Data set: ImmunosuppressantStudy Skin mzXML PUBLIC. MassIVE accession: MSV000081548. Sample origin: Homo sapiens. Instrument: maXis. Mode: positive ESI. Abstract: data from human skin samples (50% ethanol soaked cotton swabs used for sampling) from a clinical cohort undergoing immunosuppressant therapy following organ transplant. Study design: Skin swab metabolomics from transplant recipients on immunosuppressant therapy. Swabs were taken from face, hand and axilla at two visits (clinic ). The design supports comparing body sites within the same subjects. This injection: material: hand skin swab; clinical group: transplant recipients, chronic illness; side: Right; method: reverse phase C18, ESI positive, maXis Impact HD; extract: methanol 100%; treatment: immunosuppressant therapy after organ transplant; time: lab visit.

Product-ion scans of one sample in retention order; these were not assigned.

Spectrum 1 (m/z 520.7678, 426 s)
Strong: 511.1762 299.0614 281.0533 251.1304 207.1044 189.0932 169.0356 167.0554 163.0782 147.0474 145.0680 133.0865 119.0527 89.0614 | Medium: 355.0685 195.0482 168.0539 166.0621

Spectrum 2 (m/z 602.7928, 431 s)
Strong: 479.2484 283.1739 225.0465 221.1379 177.1134 144.0789 133.0858 89.0612 | Medium: 359.0244 331.1728 309.1871 284.1819 223.0622 145.0703 134.0870 115.0774 102.0687 87.0467

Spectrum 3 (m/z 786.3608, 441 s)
Strong: 359.0297 251.1311 207.1049 189.0935 177.1136 165.0596 163.0793 147.0476 133.0867 119.0534 89.0613 | Medium: 382.2302 381.2291 311.2970 233.1211 223.0639 184.0723 145.0690

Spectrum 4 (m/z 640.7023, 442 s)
Strong: 355.0715 285.0104 283.1753 239.1496 221.1373 177.1139 133.0869 119.0534 89.0610 | Medium: 613.3322 371.1017 251.1285 207.1054 178.1097 147.0467 145.0685 134.0856 102.0702

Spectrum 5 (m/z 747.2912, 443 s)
Strong: 747.2905 | Medium: 745.4244 227.1279 207.1072 89.0604 | Weak: 745.4618 744.9650 566.4682 489.3457 469.3429 268.2186 245.1339 229.2048 221.1220 220.1399 184.0752 117.0620 111.0795

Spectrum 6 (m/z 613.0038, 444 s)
Strong: 355.0694 283.1772 221.1399 177.1133 167.0559 147.0481 145.0681 133.0870 119.0532 89.0609 | Medium: 569.3134 309.1919 299.0629 286.0127 285.0113 207.1055 195.1238 163.0817

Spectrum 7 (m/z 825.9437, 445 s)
Strong: 823.5759 | Medium: 824.4115 823.4374 356.0738 251.1319 207.1039 163.0793 147.0478 133.0840 119.0537 89.0619 | Weak: 355.0762 299.0643 225.0447 184.0741 175.0969 145.0703 115.0761

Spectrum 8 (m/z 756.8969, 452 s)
Strong: 355.0701 251.1308 207.1053 177.1128 163.0793 147.0478 133.0868 119.0535 89.0610 | Medium: 356.0701 239.0950 233.1192 221.1375 189.0957 167.0564 159.1019 145.0683 115.0766

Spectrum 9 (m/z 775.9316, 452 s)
Strong: 357.0668 355.0707 251.1306 207.1044 177.1126 163.0797 159.1044 147.0490 133.0861 119.0534 89.0617 | Medium: 373.0844 299.0636 285.0160 283.1755 195.0509 167.0535 145.0680

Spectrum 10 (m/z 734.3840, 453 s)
Strong: 355.0701 251.1310 207.1054 177.1129 163.0788 147.0480 133.0873 119.0537 89.0610 | Medium: 357.0678 356.0713 299.0615 221.1384 189.0955 167.0559 159.1015 145.0693 115.0771

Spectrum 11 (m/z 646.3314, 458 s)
Strong: 355.0694 299.0602 251.1314 239.0938 207.1053 167.0552 165.0564 163.0788 147.0473 133.0861 119.0534 89.0607 | Medium: 357.0660 356.0713 223.0606 191.0751 189.0936 149.0436

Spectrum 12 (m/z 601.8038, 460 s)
Strong: 355.0691 299.0613 285.0093 251.1320 207.1057 177.1120 167.0568 163.0788 147.0482 133.0868 119.0534 89.0613 | Medium: 356.0712 239.0946 225.0435 189.0962 149.0456 145.0680

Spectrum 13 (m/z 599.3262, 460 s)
Strong: 356.0691 355.0688 299.0613 251.1320 225.0441 207.1051 189.0954 177.1131 167.0562 163.0787 149.0456 147.0485 145.0694 133.0871 119.0532 89.0609 | Medium: 357.0671 223.0654

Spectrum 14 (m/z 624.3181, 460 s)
Strong: 622.0291 | Medium: 558.0182 540.0076 475.9935 119.0539 89.0606 | Weak: 477.9940 455.9916 415.9710 393.9706 355.0728 331.9569 299.0630 207.1040 167.0575 149.0479 147.0474 133.0872

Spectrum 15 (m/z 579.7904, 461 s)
Strong: 355.0701 299.0613 285.0100 251.1317 225.0428 207.1045 195.0542 189.0940 177.1121 167.0561 163.0793 148.0485 147.0481 145.0693 133.0864 121.0338 119.0531 89.0610

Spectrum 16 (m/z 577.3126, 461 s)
Strong: 355.0705 299.0585 285.0097 251.1305 225.0447 207.1046 189.0946 167.0559 163.0791 147.0480 133.0869 119.0524 89.0614 | Medium: 373.0779 356.0720 195.0513 177.1125 121.0332

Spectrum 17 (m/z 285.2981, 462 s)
Strong: 214.2205 209.1357 189.1143 172.1737 163.1470 149.1369 144.1431 139.1129 125.0985 123.1128 121.1005 116.1081 107.0836 102.0928 97.0651 96.0929 95.0867 88.0768

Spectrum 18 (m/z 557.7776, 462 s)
Strong: 539.1975 356.0693 355.0685 299.0599 285.0099 251.1285 239.0962 225.0437 207.1057 189.0959 177.1118 167.0564 163.0775 149.0458 147.0480 133.0863 119.0536 89.0608

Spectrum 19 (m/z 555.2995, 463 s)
Strong: 355.0728 299.0620 285.0103 207.1037 195.0469 177.1132 167.0576 165.0579 163.0778 147.0474 145.0683 133.0870 119.0525 89.0621 | Medium: 303.0222 233.1150 225.0423 169.0342

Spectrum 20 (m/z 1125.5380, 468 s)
Strong: 1125.5354 646.3869 645.3842 299.0615 251.1313 233.1202 207.1053 189.0943 177.1128 163.0796 159.1013 147.0480 133.0871 119.0533 89.0610 | Medium: 167.0560 145.0696 115.0765

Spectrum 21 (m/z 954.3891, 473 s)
Strong: 954.3908 | Medium: 951.9662 497.3622 479.3683 469.2821 429.0882 300.0638 252.1372 251.1320 227.2004 207.1060 163.0785 159.1053 148.0475 147.0470 133.0881 119.0538 89.0626

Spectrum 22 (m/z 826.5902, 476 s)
Strong: 824.3141 823.3112 | Medium: 824.5406 824.1850 823.5943 823.5540 823.1681 822.3146 312.3004 311.2957 299.0654 227.2017 189.0976 171.1366 163.0782 133.0878 89.0637 | Weak: 355.0743

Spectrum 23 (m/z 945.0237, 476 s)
Strong: 251.1326 207.1061 177.1138 163.0803 159.1027 147.0481 133.0874 119.0542 89.0619 | Medium: 429.0911 359.0284 283.1770 233.1219 221.1400 189.0953 175.0958 145.0691 115.0767

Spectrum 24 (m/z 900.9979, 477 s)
Strong: 251.1323 207.1062 189.0957 177.1136 163.0801 147.0493 133.0877 119.0542 89.0614 | Medium: 429.0902 359.0295 355.0709 295.1567 233.1217 221.1392 159.1030 145.0691 115.0771

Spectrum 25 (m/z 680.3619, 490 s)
Strong: 359.0282 251.1313 207.1053 189.0944 177.1131 167.0565 163.0792 147.0483 133.0866 119.0534 89.0610 | Medium: 429.0895 355.0700 299.0627 239.0946 225.0436 223.0639 145.0687

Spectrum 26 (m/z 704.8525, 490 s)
Strong: 359.0312 355.0686 299.0629 251.1310 225.0435 223.0636 207.1059 189.0950 177.1140 167.0563 163.0782 147.0475 133.0868 119.0531 89.0612 | Medium: 429.0866 233.1198 87.0462

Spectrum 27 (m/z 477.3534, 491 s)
Strong: 477.3548 | Medium: 381.1565 292.1193 213.1637 211.1044 191.1021 173.1418 166.0621 161.0956 147.1023 144.1106 144.0915 130.0193 122.1074 121.0644 103.0572 96.0492 94.0754

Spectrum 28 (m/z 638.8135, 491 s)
Strong: 359.0281 355.0701 299.0627 251.1315 239.0955 225.0445 207.1057 177.1134 167.0557 163.0795 147.0484 145.0693 133.0869 119.0534 89.0614 | Medium: 223.0646 189.0951 149.0457

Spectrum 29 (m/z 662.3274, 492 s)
Strong: 625.4655 483.3665 455.3725 409.2181 387.2383 369.2263 313.2745 239.0951 227.1281 207.1059 189.1116 167.0555 163.0783 147.0480 133.0870 125.0977 119.0535 89.0609

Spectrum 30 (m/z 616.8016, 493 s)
Strong: 359.0285 355.0703 299.0614 251.1311 239.0948 225.0447 207.1058 177.1132 167.0560 163.0793 149.0457 147.0487 133.0866 119.0533 89.0609 | Medium: 360.0333 195.0501 145.0697

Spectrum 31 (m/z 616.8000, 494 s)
Strong: 615.2061 356.0717 302.0550 251.1303 223.0617 207.1062 189.0938 177.1136 167.0550 165.0583 163.0796 149.0464 147.0486 145.0716 134.0898 133.0877 119.0531 89.0611

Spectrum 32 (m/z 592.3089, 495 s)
Strong: 429.0857 359.0273 355.0732 251.1301 239.0951 225.0432 223.0667 207.1051 177.1123 167.0552 163.0786 149.0454 147.0473 145.0680 133.0877 119.0532 89.0616 | Medium: 189.0914

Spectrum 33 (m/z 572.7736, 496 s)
Strong: 359.0251 317.1721 299.0619 281.0542 239.0944 225.0450 207.1050 205.1250 167.0546 163.0811 149.0461 147.0461 145.0705 133.0875 119.0527 89.0592 | Medium: 319.1490 148.0505

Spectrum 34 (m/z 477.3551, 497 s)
Strong: 477.3557 | Medium: 419.2392 413.2688 362.1695 309.2769 289.1589 277.1330 249.0494 239.1078 233.1286 196.1063 189.1635 178.0261 149.1309 125.0873 105.0701 95.0528 79.0558

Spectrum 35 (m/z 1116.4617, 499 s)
Strong: 1116.4612 133.0871 | Medium: 1114.5042 1113.5056 1112.5026 557.3346 357.0670 251.1317 207.1056 189.0950 177.1133 163.0795 159.1026 147.0484 119.0536 115.0773 89.0613 | Weak: 252.1349

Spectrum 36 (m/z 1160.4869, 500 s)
Strong: 1160.4862 207.1081 163.0791 133.0866 | Medium: 1157.5394 1156.5338 498.3598 497.3587 355.2631 355.0688 251.1298 233.1196 189.0974 177.1147 167.0594 147.0479 119.0537 89.0609

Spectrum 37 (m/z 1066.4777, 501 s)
Strong: 1066.4762 513.3087 355.0693 251.1311 207.1049 189.0955 177.1128 163.0789 147.0480 133.0871 119.0531 89.0609 | Medium: 471.2595 299.0625 295.1562 233.1217 159.1030 145.0690

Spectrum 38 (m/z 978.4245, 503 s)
Strong: 978.4224 425.2566 355.0704 251.1314 207.1056 189.0946 177.1136 163.0793 147.0480 133.0868 119.0537 89.0613 | Medium: 383.2078 299.0620 295.1568 221.1403 164.0815 145.0693

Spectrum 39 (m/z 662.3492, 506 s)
Strong: 495.2646 299.0612 283.1747 221.1387 207.1059 177.1122 167.0555 163.0807 145.0694 133.0871 119.0534 89.0608 | Medium: 607.3895 551.3265 439.2037 375.2014 178.1156 147.0482

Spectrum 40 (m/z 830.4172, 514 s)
Strong: 299.0623 251.1315 207.1061 189.0945 177.1124 163.0801 147.0484 133.0873 119.0532 89.0608 | Medium: 355.0709 300.0609 239.0965 233.1223 167.0564 159.1021 145.0692 115.0767

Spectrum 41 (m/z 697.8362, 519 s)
Strong: 299.0620 251.1312 239.0955 207.1055 189.0950 177.1124 167.0563 163.0793 149.0457 147.0486 145.0689 133.0871 119.0536 89.0611 | Medium: 359.0288 281.0526 225.0437 115.0765

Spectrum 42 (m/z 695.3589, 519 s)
Strong: 299.0623 251.1317 239.0948 207.1052 177.1132 167.0563 163.0791 147.0483 133.0873 119.0535 89.0613 | Medium: 415.0375 359.0295 355.0694 225.0444 189.0952 149.0456 145.0697

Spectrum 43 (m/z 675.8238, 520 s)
Strong: 299.0624 251.1313 239.0955 207.1055 177.1129 167.0565 163.0792 149.0459 147.0484 145.0692 133.0872 119.0537 89.0612 | Medium: 359.0288 355.0701 225.0447 221.0842 189.0955

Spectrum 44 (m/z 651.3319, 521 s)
Strong: 299.0627 251.1314 239.0959 225.0443 207.1049 177.1138 167.0560 163.0798 147.0480 133.0871 119.0535 89.0608 | Medium: 359.0283 191.0735 189.0954 165.0588 149.0463 145.0692

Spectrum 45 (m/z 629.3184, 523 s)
Strong: 359.0281 355.0710 299.0616 251.1310 239.0949 225.0419 207.1059 189.0948 167.0561 163.0797 149.0450 147.0479 145.0694 133.0878 120.0548 119.0532 89.0609 | Medium: 165.0589

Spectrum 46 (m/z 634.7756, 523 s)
Strong: 634.7745 | Medium: 632.4481 251.1311 239.0948 211.0930 207.1045 167.0553 165.0581 163.0797 149.0448 147.0475 145.0694 133.0878 119.0524 89.0572 | Weak: 613.2095 225.0433 177.1159

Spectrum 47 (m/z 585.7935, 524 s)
Strong: 299.0630 239.0959 225.0425 207.1041 177.1126 168.0542 167.0563 163.0791 147.0490 133.0867 119.0538 89.0618 | Medium: 359.0297 251.1336 233.1193 177.0419 145.0692 121.0346

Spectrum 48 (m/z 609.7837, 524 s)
Strong: 299.0616 251.1288 239.1000 207.1058 177.1118 167.0564 163.0787 147.0472 133.0862 119.0536 89.0612 | Medium: 355.0649 301.0608 300.0620 189.0945 183.1035 121.0332 77.0064

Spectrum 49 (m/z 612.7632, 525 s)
Strong: 612.7638 333.1692 293.1729 207.1054 195.1005 163.0833 | Medium: 610.5060 412.3688 279.1625 275.1628 267.1223 229.1118 183.1013 177.1281 167.0586 149.1334 133.0870 89.0637

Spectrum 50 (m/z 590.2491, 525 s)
Strong: 590.2457 | Medium: 588.5577 587.4278 333.1976 317.1763 307.1925 306.1763 305.1707 249.1482 239.0949 195.0482 183.1024 167.0555 149.0467 147.0470 145.0703 119.0541 89.0612

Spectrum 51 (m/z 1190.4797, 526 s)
Strong: 1190.4797 251.1326 207.1051 163.0776 159.1022 133.0876 119.0533 | Medium: 1188.5289 1187.5266 1186.5253 355.0769 337.2027 295.1580 189.0950 177.1132 147.0479 145.0696 89.0616

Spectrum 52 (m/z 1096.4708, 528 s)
Strong: 1096.4697 469.2831 251.1318 207.1058 189.0949 177.1130 163.0798 147.0481 133.0871 119.0538 89.0615 | Medium: 429.0884 427.2363 355.0695 295.1576 233.1211 159.1014 145.0693

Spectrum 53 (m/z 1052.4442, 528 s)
Strong: 1052.4435 425.2572 251.1318 207.1058 177.1127 163.0799 147.0482 133.0875 119.0536 89.0610 | Medium: 426.2599 383.2101 355.0714 295.1582 221.1384 208.1086 191.0744 189.0950

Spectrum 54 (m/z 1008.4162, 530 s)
Strong: 381.2305 355.0677 251.1304 207.1061 191.0733 189.0943 177.1129 165.0599 163.0793 147.0472 145.0681 133.0871 119.0531 89.0608 | Medium: 299.0612 295.1579 239.0962 205.1229

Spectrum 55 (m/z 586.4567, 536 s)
Strong: 412.3620 411.3602 | Medium: 583.4565 469.3288 447.2886 413.3663 411.2912 352.7189 329.2039 313.1958 297.2707 239.1752 225.1075 209.1152 177.1660 129.9783 117.0897 81.0741

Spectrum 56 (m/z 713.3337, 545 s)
Strong: 355.0705 299.0630 251.1311 239.0951 207.1053 189.0951 177.1129 167.0564 163.0793 149.0460 147.0485 145.0686 133.0872 119.0537 89.0613 | Medium: 225.0434 159.1015 115.0766

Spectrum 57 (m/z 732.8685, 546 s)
Strong: 355.0688 299.0625 251.1312 239.0946 225.0430 207.1054 189.0950 177.1127 167.0559 163.0790 147.0484 145.0691 133.0874 119.0535 89.0609 | Medium: 356.0710 149.0465 115.0767

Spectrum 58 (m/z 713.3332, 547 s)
Strong: 355.0714 299.0621 251.1308 239.0952 225.0439 207.1049 189.0932 177.1138 167.0564 163.0790 149.0457 147.0477 145.0674 133.0869 120.0554 119.0533 89.0615 | Medium: 221.0856

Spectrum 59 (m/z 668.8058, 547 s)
Strong: 355.0686 299.0604 251.1314 239.0966 225.0423 207.1048 177.1127 167.0560 163.0792 147.0482 145.0695 133.0869 119.0533 89.0613 | Medium: 240.0941 189.0952 149.0455 115.0770

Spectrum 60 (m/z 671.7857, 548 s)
Strong: 671.7847 | Medium: 299.0629 239.0959 207.1052 167.0552 163.0796 147.0490 133.0867 120.0527 119.0540 89.0612 | Weak: 668.5591 300.0620 251.1289 251.0542 225.0455 189.0934 177.1151
